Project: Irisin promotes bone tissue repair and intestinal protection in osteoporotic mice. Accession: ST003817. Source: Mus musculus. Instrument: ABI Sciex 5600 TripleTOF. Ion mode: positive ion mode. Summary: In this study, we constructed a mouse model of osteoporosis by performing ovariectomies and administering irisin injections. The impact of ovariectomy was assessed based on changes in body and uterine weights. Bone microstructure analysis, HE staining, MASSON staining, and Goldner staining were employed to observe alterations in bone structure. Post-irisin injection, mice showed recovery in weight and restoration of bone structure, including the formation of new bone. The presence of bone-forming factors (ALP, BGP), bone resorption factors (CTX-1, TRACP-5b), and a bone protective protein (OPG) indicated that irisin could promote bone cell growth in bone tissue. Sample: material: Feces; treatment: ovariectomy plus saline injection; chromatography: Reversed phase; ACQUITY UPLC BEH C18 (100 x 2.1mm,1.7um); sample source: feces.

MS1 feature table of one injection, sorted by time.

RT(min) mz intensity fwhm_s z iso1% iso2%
1.18 244.1186 2.4e6 3 - - -
1.18 273.1447 2.3e6 4 - - -
1.18 201.1236 2.3e6 5 - - -
1.18 291.1553 2.3e6 5 - - -
1.18 220.1183 2.3e6 4 - - -
1.18 257.1135 2.3e6 3 - - -
1.18 199.1078 2.3e6 4 - - -
1.18 301.1510 2.3e6 3 - - -
1.18 206.1025 2.3e6 4 - - -
1.18 226.1187 2.3e6 3 - - -
1.18 304.1506 2.2e6 7 - - -
1.18 315.1556 2.2e6 3 - - -
1.18 290.1238 2.2e6 4 - - -
1.18 216.6265 2.2e6 3 - - -
1.18 158.1177 2.0e6 3 - - -
1.18 198.0762 2.0e6 4 - - -
1.18 301.1756 2.0e6 3 - - -
1.18 347.1818 1.9e6 3 - - -
1.18 159.1128 1.9e6 5 - - -
1.18 226.0714 1.9e6 3 - - -
1.18 274.1401 1.9e6 11 - - -
1.18 241.1187 1.8e6 6 - - -
1.18 329.1711 1.8e6 3 - - -
1.18 310.1496 1.8e6 3 - - -
1.18 406.1822 1.7e6 3 - - -
1.18 125.0366 1.7e6 3 - - -
1.18 324.1296 1.7e6 5 - - -
1.18 366.1762 1.7e6 3 - - -
1.18 265.0921 1.7e6 5 - - -
1.18 301.1406 1.7e6 4 - - -
1.18 448.1929 1.7e6 3 - - -
1.18 364.1608 1.6e6 5 - - -
1.18 214.1074 1.6e6 3 - - -
1.18 303.1189 1.6e6 4 - - -
1.18 239.1392 1.6e6 3 - - -
1.18 200.0919 1.5e6 5 - - -
1.18 222.6140 1.5e6 3 - - -
1.18 322.1500 1.5e6 4 - - -
1.18 271.1290 1.5e6 5 - - -
1.18 308.1344 1.4e6 8 - - -
1.18 211.1192 1.4e6 5 - - -
1.18 333.1659 1.4e6 5 - - -
1.18 186.1239 1.3e6 3 - - -
1.18 258.1452 1.3e6 3 - - -
1.18 202.6233 1.3e6 16 - - -
1.18 368.1560 1.3e6 3 - - -
1.18 157.0972 1.3e6 5 - - -
1.18 96.0448 1.3e6 13 - - -
1.18 197.0924 1.3e6 5 - - -
1.18 331.1613 1.2e6 4 - - -
1.18 169.0973 1.2e6 13 - - -
1.18 288.1194 1.2e6 16 - - -
1.18 331.1511 1.2e6 3 - - -
1.18 263.1605 1.2e6 3 - - -
1.18 316.1506 1.2e6 3 - - -
1.18 391.1713 1.1e6 5 - - -
1.18 292.1395 9.2e5 3 - - -
1.19 126.0551 6.5e6 9 - - -
1.19 197.1286 4.3e6 6 - - -
1.19 225.1237 2.6e6 5 - - -
1.19 247.0815 2.5e6 7 - - -
1.19 256.1183 2.4e6 3 - - -
1.19 352.1244 2.3e6 4 - - -
1.19 334.1137 2.0e6 3 - - -
1.19 407.1663 1.9e6 7 - - -
1.19 319.1505 1.9e6 5 - - -
1.19 195.1131 1.6e6 5 - - -
1.19 222.0432 1.5e6 3 - - -
1.19 287.1241 1.4e6 5 - - -
1.19 214.1187 1.4e6 4 - - -
1.19 374.1926 1.4e6 3 - - -
1.19 113.1076 1.4e6 3 - - -
1.19 201.0871 1.4e6 8 - - -
1.19 318.1195 1.2e6 7 - - -
1.19 270.0975 1.1e6 5 - - -
1.19 189.0760 1.1e6 6 - - -
1.19 214.0712 1.1e6 3 - - -
1.19 158.0448 9.6e5 5 - - -
1.19 224.0920 8.9e5 6 - - -
1.20 289.1397 5.8e6 5 - - -
1.20 282.1014 3.5e6 5 - - -
1.20 154.0379 3.5e6 4 - - -
1.20 110.0351 2.5e6 4 - - -
1.20 242.1026 2.3e6 5 - - -
1.20 188.1282 2.1e6 4 - - -
1.20 147.0765 2.1e6 3 - - -
1.20 218.1138 1.5e6 3 - - -
1.20 360.1664 1.2e6 3 - - -
1.20 111.0444 1.2e6 75 - - -
1.20 330.1548 1.0e6 4 - - -
1.20 244.0820 8.5e5 5 - - -
1.21 182.1289 6.6e6 4 - - -
1.21 150.0774 3.6e6 5 - - -
1.21 271.1404 3.1e6 4 - - -
1.21 198.0875 1.8e6 5 - - -
1.21 231.1455 1.5e6 3 - - -
1.21 188.1157 1.2e6 8 - - -
1.21 222.0800 9.0e5 11 - - -
1.21 133.0496 8.7e5 14 - - -
1.21 159.0765 7.0e5 5 - - -
